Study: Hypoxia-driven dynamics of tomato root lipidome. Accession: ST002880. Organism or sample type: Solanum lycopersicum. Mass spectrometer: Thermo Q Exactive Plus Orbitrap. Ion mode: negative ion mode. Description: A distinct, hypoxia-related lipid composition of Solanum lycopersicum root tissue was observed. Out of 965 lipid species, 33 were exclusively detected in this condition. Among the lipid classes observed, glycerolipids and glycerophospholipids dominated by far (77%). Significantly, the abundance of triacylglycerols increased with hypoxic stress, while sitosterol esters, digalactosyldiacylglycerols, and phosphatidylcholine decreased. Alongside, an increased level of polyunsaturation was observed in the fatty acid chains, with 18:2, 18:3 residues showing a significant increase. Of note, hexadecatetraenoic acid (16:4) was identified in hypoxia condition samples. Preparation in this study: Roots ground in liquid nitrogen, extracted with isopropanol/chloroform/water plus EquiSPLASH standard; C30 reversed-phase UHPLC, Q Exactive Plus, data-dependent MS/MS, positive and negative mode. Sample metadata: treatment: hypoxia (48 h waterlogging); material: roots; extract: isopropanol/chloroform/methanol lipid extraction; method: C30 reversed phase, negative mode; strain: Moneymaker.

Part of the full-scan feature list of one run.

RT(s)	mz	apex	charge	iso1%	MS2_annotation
5	187.0967	4.2e6	1	10
5	173.0809	2.9e6	-	-
5	145.0494	2.9e6	-	-
5	159.0651	2.1e6	-	-
5	131.0337	1.9e6	-	-
5	117.0179	1.5e6	-	-
11	113.9248	6.3e5	-	-
16	100.9321	2.5e6	-	-
21	144.9222	1.5e7	-	-
38	149.9357	6.4e5	-	-
42	190.9275	3.4e6	-	-
42	231.9312	2.2e6	-	-
42	146.9374	7.4e5	-	-
42	235.9257	7.2e5	-	-
49	144.9222	1.9e7	-	-
49	134.8933	1.0e7	-	-
49	136.8904	3.5e6	-	-
49	163.8963	1.4e6	-	-
49	135.8935	1.2e6	-	-
49	113.9248	7.9e5	-	-
51	319.0282	1.5e6	1	9
53	269.0433	4.1e7	1	9
53	279.0721	3.5e7	1	11
53	251.0406	2.0e7	1	9
53	158.9744	1.7e7	-	-
53	219.0141	1.3e7	1	6
53	102.9553	1.0e7	-	-
53	233.0663	6.7e6	1	10
53	208.9852	5.5e6	1	8
53	128.9582	4.4e6	-	-
53	238.9314	3.8e6	-	-
53	129.0180	3.6e6	1	5
53	170.9432	3.1e6	1	3
53	205.0347	2.9e6	1	7
53	173.0081	2.8e6	1	9
53	355.1030	2.3e6	1	23
53	306.9191	2.0e6	-	-
53	228.9025	2.0e6	-	-
53	240.0277	1.8e6	1	11
53	449.1453	1.6e6	1	20
53	491.1405	1.5e6	1	26	Gaultherin, C19H26O12 [M+HCOO]-
53	296.8902	1.4e6	-	-
53	196.0244	1.3e6	-	-
53	152.8825	1.3e6	-	-
53	150.8856	1.3e6	-	-
53	240.9285	1.2e6	-	-
53	213.0147	1.2e6	-	-
53	403.1397	1.2e6	1	24
53	298.8873	1.1e6	-	-
53	264.9344	1.1e6	-	-
53	142.9974	1.0e6	-	-
53	365.1088	1.0e6	1	13
53	254.9058	9.8e5	-	-
53	160.9143	9.6e5	-	-
53	118.9293	9.1e5	-	-
53	312.1241	8.9e5	-	-
53	111.0073	8.6e5	-	-
53	172.0241	7.5e5	-	-
53	322.8932	7.5e5	-	-
53	374.9064	7.4e5	-	-
53	325.0929	7.3e5	-	-
53	250.0566	7.2e5	-	-
53	401.1089	7.2e5	1	24
53	364.8776	6.0e5	-	-
53	308.9161	5.9e5	-	-
54	241.0117	2.8e7	1	7
54	332.0590	4.7e6	1	11
54	342.0877	3.2e6	1	14	C12H16N5O5S-
54	391.0802	2.2e6	1	19
54	191.0189	2.0e6	-	-
54	439.1164	1.6e6	1	20
54	481.1117	1.3e6	1	24
54	196.9462	7.6e5	-	-
54	214.8738	7.5e5	-	-
54	348.1008	6.7e5	-	-
54	215.0322	6.7e5	-	-
54	348.0539	6.3e5	-	-
56	154.9176	6.8e6	-	-
56	156.9147	2.4e6	-	-
56	234.8589	1.2e6	-	-
56	176.8997	1.0e6	-	-
56	226.9960	9.8e5	-	-
56	212.8768	9.3e5	-	-
56	236.8560	8.1e5	-	-
56	224.9027	6.4e5	-	-
57	180.9721	1.1e7	1	3
57	248.9603	6.5e6	1	4
57	316.9478	2.6e6	-	-
57	244.8878	2.3e6	-	-
57	222.9056	1.8e6	-	-
57	274.8681	1.4e6	-	-
57	312.8756	1.2e6	-	-
57	296.8499	1.0e6	-	-
57	384.9353	8.9e5	-	-
57	246.8849	7.9e5	-	-
57	318.8318	7.7e5	-	-
57	278.0881	7.4e5	-	-
57	338.8781	7.2e5	-	-
57	332.9219	6.7e5	-	-
57	380.8629	5.7e5	-	-
59	112.9842	7.8e7	1	2
59	164.9464	2.4e7	1	1
59	216.9089	1.3e7	-	-
59	254.9167	8.2e6	-	-
59	186.9286	7.4e6	-	-
59	232.9346	6.6e6	-	-
59	260.8732	3.1e6	-	-
59	238.8910	2.8e6	-	-
59	322.9042	2.7e6	-	-
59	151.0389	2.5e6	1	10
59	336.8588	2.4e6	-	-
59	284.8968	2.4e6	-	-
59	159.9745	1.9e6	1	9
59	328.8607	1.9e6	-	-
59	268.0594	1.7e6	-	-
59	358.8408	1.7e6	-	-
59	173.0809	1.4e6	1	11
59	270.8908	1.4e6	-	-
59	180.9206	1.3e6	-	-
59	390.8918	1.1e6	-	-
59	218.9047	1.1e6	-	-
59	248.9087	9.9e5	-	-
59	181.0497	9.7e5	-	-
59	396.8479	9.3e5	-	-
59	380.8225	9.0e5	-	-
59	130.9429	8.7e5	-	-
59	306.8789	8.5e5	-	-
59	249.0614	7.5e5	-	-
59	456.8078	6.1e5	-	-
59	478.7897	5.7e5	-	-
60	281.0455	1.2e7	1	17
60	137.0231	8.2e6	1	7
60	315.1273	3.3e6	1	16
60	187.0967	2.2e6	1	10
60	314.8773	1.2e6	-	-
60	232.8830	8.3e5	-	-
60	227.0709	8.1e5	-	-
60	237.0765	7.3e5	-	-
62	121.0281	3.4e7	1	8
62	134.8934	1.5e7	-	-
62	136.8904	4.5e6	-	-
62	241.0867	3.0e6	1	19
62	347.0595	2.9e6	1	10
62	138.0184	1.9e6	-	-
62	135.8935	1.8e6	-	-
62	185.0810	1.6e6	-	-
62	145.0858	1.1e6	-	-
62	481.2289	1.0e6	-	-	C21H37O12-
62	153.8675	1.0e6	-	-
62	156.9799	9.8e5	-	-
62	144.0443	8.3e5	-	-
62	155.8645	8.1e5	-	-
62	132.8989	7.9e5	-	-
62	171.1016	7.7e5	-	-
62	159.9778	6.4e5	-	-
62	211.0970	6.2e5	-	-
62	137.8906	5.9e5	-	-
62	215.1283	5.9e5	-	-
62	219.1748	5.8e5	-	-
64	194.9267	1.5e7	-	-
64	221.0814	2.2e6	1	12
64	196.9225	1.5e6	-	-
64	483.2450	6.1e5	-	-
64	159.1015	6.0e5	-	-
65	173.1173	9.2e5	-	-
65	253.1443	6.3e5	-	-	C14H21O4-
67	259.8393	1.4e6	-	-
67	239.0711	1.2e6	1	15
67	196.8846	9.3e5	-	-
68	293.1758	3.1e7	1	19
68	407.1686	4.2e6	1	20
68	587.3587	2.2e6	-	-
68	339.1811	1.9e6	1	20	C18H27O6-
68	453.1585	1.3e6	1	34
68	223.1335	1.1e6	1	16	C13H19O3-
68	236.1051	1.0e6	1	9
68	681.2974	9.9e5	1	26
68	309.1707	8.7e5	1	21
68	187.1331	8.3e5	1	17
68	221.1540	7.8e5	-	-
68	438.0985	7.3e5	1	27
68	393.1012	7.3e5	-	-
70	265.1477	1.1e8	1	12
70	559.3306	4.3e6	1	27
70	363.1153	3.6e6	1	12
70	239.1285	3.1e6	1	13
70	277.1840	2.5e6	1	12
70	267.1601	1.7e6	1	13
70	311.2227	1.5e6	1	16
70	297.1528	1.2e6	-	-
70	251.1650	1.2e6	1	16
70	309.2071	9.9e5	1	24	C18H29O4-
70	333.1353	6.9e5	-	-
72	118.9027	9.6e6	1	1
72	116.9057	9.1e6	-	-
72	179.1068	7.8e6	1	12
72	225.1127	6.6e5	-	-
73	134.8933	8.1e6	-	-
73	197.8071	3.9e6	-	-
73	195.8100	3.2e6	-	-
73	199.8042	1.8e6	-	-
73	153.8674	1.2e6	-	-
73	155.8644	8.0e5	-	-
75	508.1795	2.3e6	1	23
75	440.1923	2.0e6	1	24	C21H30NO9-
75	394.1868	7.8e5	1	23
75	430.1635	6.7e5	1	28
80	174.9551	7.7e5	1	5
91	190.9275	9.1e5	-	-
91	149.9356	7.6e5	-	-
91	235.9257	6.5e5	-	-
96	133.9222	6.2e5	-	-
97	293.1791	1.1e7	1	15
101	118.9227	6.6e5	-	-
101	311.1686	6.0e5	-	-
104	144.9221	1.9e7	-	-
104	115.9192	1.8e7	1	0
104	116.9271	9.6e6	1	0
104	132.9221	5.9e6	-	-
104	100.9321	3.9e6	-	-
104	193.9259	3.3e6	-	-
104	116.9195	2.2e6	-	-
104	192.9280	2.1e6	1	4
104	142.9277	1.0e6	-	-
104	113.9248	9.2e5	-	-
104	133.9222	6.8e5	-	-
104	117.9349	5.7e5	-	-
109	133.9222	6.8e5	1	12
110	115.9192	2.0e7	1	0
111	144.9221	1.9e7	-	-
111	145.9224	2.1e6	1	12
111	113.9249	8.4e5	-	-
113	144.9221	1.7e7	-	-
117	189.9202	2.5e6	-	-
118	145.9300	8.8e5	-	-
120	199.8502	6.8e5	1	24
121	564.3303	9.7e5	1	31	LPC 18:2, C26H50NO7P [M+HCOO]-
124	303.8983	9.3e5	1	24
126	113.9248	7.2e5	-	-
127	476.2779	1.3e6	1	27	C23H44NO7P [M-H]-
137	100.9321	2.6e6	-	-
138	113.9248	6.7e5	-	-
142	118.9228	6.4e5	-	-
144	149.9356	8.0e5	-	-
146	100.9321	3.2e6	-	-
158	100.9321	3.0e6	-	-
158	113.9248	7.2e5	-	-
162	173.9252	6.7e5	-	-
163	540.3304	1.2e6	1	28
169	452.2781	1.2e6	1	24	LPE 16:0, C21H44NO7P [M-H]-
169	113.9248	6.9e5	-	-
170	144.9221	1.5e7	-	-
170	118.9227	5.9e5	-	-
171	149.9356	7.2e5	-	-
175	573.3899	1.4e6	1	29
182	100.9321	2.5e6	-	-
182	113.9248	6.4e5	-	-
182	118.9228	6.0e5	-	-
183	485.3375	2.9e6	1	26
188	321.2103	8.0e5	1	17
192	194.9235	7.8e5	-	-
194	219.1748	1.8e7	1	16
194	265.1808	1.0e6	-	-	C16H25O3-
197	134.8933	5.8e5	-	-
198	279.0720	6.9e5	1	12
199	121.0281	5.7e5	1	10
200	134.8933	9.2e5	-	-
204	100.9321	2.4e6	-	-
208	118.9228	6.1e5	-	-
211	113.9248	7.0e5	-	-
212	144.9221	1.5e7	-	-
212	100.9321	2.7e6	-	-
220	149.9357	7.7e5	-	-
226	144.9221	1.4e7	-	-
226	100.9321	2.7e6	-	-
236	118.9227	5.8e5	-	-
240	100.9321	2.3e6	-	-
243	100.9321	2.2e6	-	-
244	113.9248	5.8e5	-	-
244	100.9321	2.4e6	-	-
246	113.9249	5.8e5	-	-
251	144.9222	1.3e7	-	-
251	100.9321	2.6e6	-	-
257	113.9249	6.2e5	-	-
266	100.9321	2.4e6	-	-
274	118.9228	6.4e5	-	-
275	144.9222	1.5e7	-	-
275	115.9193	1.5e7	-	-
275	113.9248	7.6e5	-	-
277	118.9242	6.2e5	-	-
280	113.9248	5.9e5	-	-
287	100.9321	2.8e6	-	-
288	100.9321	2.7e6	-	-
291	113.9248	7.0e5	-	-
295	112.9841	1.6e7	-	-
295	158.9744	1.2e7	1	3
295	100.9321	2.8e6	-	-
295	159.9745	1.4e6	1	9
295	156.9799	5.9e5	-	-
301	113.9248	6.5e5	-	-
305	144.9222	1.4e7	-	-
308	118.9228	6.5e5	-	-
310	144.9221	1.4e7	-	-
311	113.9248	6.7e5	-	-
313	118.9227	6.1e5	-	-
317	113.9248	6.1e5	-	-
318	134.8933	6.9e5	-	-
318	118.9228	6.0e5	-	-
334	100.9321	2.4e6	-	-
334	113.9248	5.8e5	-	-
337	144.9221	1.2e7	-	-
339	100.9321	2.5e6	-	-
339	113.9248	6.4e5	-	-
339	118.9229	5.9e5	-	-
350	113.9248	5.9e5	-	-
353	100.9321	2.4e6	-	-
362	144.9222	1.1e7	-	-
365	100.9321	2.2e6	-	-
368	112.9841	1.7e7	-	-
368	100.9321	2.3e6	-	-
368	226.9779	6.1e5	1	5
368	400.1556	1.2e6	1	26
368	355.1581	7.1e5	1	16
369	156.9799	6.6e5	-	-
370	159.9745	1.3e6	1	9
376	100.9321	2.5e6	-	-
383	100.9321	2.2e6	-	-
384	100.9321	2.4e6	-	-
385	113.9248	6.0e5	-	-
386	426.1715	6.5e5	1	32
391	144.9221	1.1e7	-	-
392	113.9248	5.8e5	-	-
393	144.9222	1.2e7	-	-
404	100.9321	2.6e6	-	-
406	113.9248	6.6e5	-	-
408	117.9349	6.9e5	-	-
409	144.9221	1.2e7	-	-
417	112.9841	1.6e7	-	-
417	144.9221	1.2e7	-	-
417	113.9248	6.5e5	-	-
419	226.9779	5.9e5	-	-
419	100.9321	2.8e6	-	-
420	144.9222	1.2e7	-	-
423	100.9321	2.1e6	-	-
427	112.9841	1.1e7	1	2
429	100.9321	2.4e6	-	-
429	144.9222	1.2e7	-	-
429	115.9193	1.1e7	-	-
431	100.9321	2.3e6	-	-
433	100.9321	2.4e6	-	-
436	100.9321	2.5e6	-	-
441	144.9221	1.2e7	-	-
441	100.9321	2.5e6	-	-
443	112.9841	1.2e7	-	-
443	116.9271	6.4e6	-	-
443	113.9248	6.7e5	-	-
448	100.9321	2.5e6	-	-
451	117.9349	8.2e5	-	-
451	115.9192	1.3e7	1	0
451	144.9221	1.3e7	-	-
451	100.9321	2.8e6	-	-
458	112.9841	1.3e7	1	2
458	212.9102	1.6e6	-	-
463	144.9221	1.2e7	-	-
463	100.9321	2.5e6	-	-
476	100.9321	2.3e6	-	-
483	100.9321	2.4e6	-	-
483	117.9349	6.8e5	-	-
487	100.9321	2.3e6	-	-
494	100.9321	2.2e6	-	-
494	226.9779	6.5e5	-	-
496	258.9006	1.3e6	-	-
499	112.9841	2.0e7	1	2
499	158.9743	1.2e7	1	3
499	100.9321	2.3e6	-	-
499	156.9799	6.4e5	-	-
511	100.9321	1.6e6	-	-
521	100.9321	1.8e6	-	-
521	794.4977	8.3e5	1	51	PC 34:6, C42H72NO8P [M+HCOO]-
525	536.3718	2.4e6	1	30
526	736.4923	6.9e5	1	49	C41H72NO8P [M-H]-
527	409.3110	2.8e6	1	30
539	100.9321	2.1e6	-	-
539	112.9841	2.0e7	1	2
539	144.9222	9.5e6	-	-
540	706.4453	6.7e5	1	42	PE 34:6, C39H66NO8P [M-H]-
547	100.9321	2.3e6	-	-
550	117.9349	7.2e5	-	-
550	226.9780	6.8e5	1	6
557	791.4952	6.7e5	1	46
565	159.9745	6.5e5	-	-
570	822.5289	5.2e6	1	49	PC 36:6, C44H76NO8P [M+HCOO]-
575	981.5788	2.2e6	1	58
576	855.5026	9.4e5	1	54	PI 36:5, C45H77O13P [M-H]-
581	738.5080	1.4e6	1	45
581	134.8933	8.0e5	-	-
582	550.3877	5.7e5	1	31	LPE 23:0, C28H58NO7P [M-H]-
583	115.9193	1.1e7	1	0
583	144.9222	1.0e7	1	1
583	132.9221	3.8e6	-	-
